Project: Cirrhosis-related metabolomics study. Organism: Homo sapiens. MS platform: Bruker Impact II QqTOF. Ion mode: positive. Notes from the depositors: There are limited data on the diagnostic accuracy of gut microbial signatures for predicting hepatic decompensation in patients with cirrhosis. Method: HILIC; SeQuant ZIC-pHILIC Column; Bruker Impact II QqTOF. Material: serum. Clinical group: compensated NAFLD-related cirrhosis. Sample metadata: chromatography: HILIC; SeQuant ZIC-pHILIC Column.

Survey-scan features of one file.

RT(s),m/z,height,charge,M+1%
987,116.990,6.5e2,-,-
988,279.208,1.3e3,-,-
994,119.093,7.2e2,-,-
995,138.057,3.8e2,-,-
999,189.140,2.1e3,-,-
1001,315.238,6.8e2,-,-
1001,117.078,2.5e3,-,-
1002,177.012,5.3e2,-,-
1004,125.075,3.6e2,-,-
1006,155.979,6.6e2,-,-
1006,177.066,7.9e2,-,-
1006,295.157,4.0e2,-,-
1008,175.033,9.7e2,-,-
1009,119.094,5.9e2,-,-
1011,311.207,7.1e2,-,-
1013,311.206,6.9e2,-,-
1013,217.044,6.3e2,-,-
1014,277.018,4.9e2,-,-
1016,158.097,6.2e2,-,-
1016,159.002,6.5e2,-,-
1016,329.216,6.2e2,-,-
1020,349.237,2.1e3,-,-
1020,371.220,2.6e3,-,-
1020,292.203,1.4e3,-,-
1022,130.102,2.0e3,-,-
1022,82.029,8.0e2,-,-
1025,240.973,2.3e3,-,-
1025,140.073,1.8e3,-,-
1025,369.079,1.5e3,-,-
1025,472.970,1.2e3,-,-
1028,179.096,2.7e3,-,-
1028,615.092,1.2e3,-,-
1028,800.981,1.1e3,-,-
1028,508.998,8.9e2,-,-
1028,344.993,7.8e2,-,-
1028,177.065,5.7e2,-,-
1031,781.005,2.2e3,-,-
1031,465.100,1.8e3,-,-
1031,699.003,1.8e3,-,-
1031,904.006,1.3e3,-,-
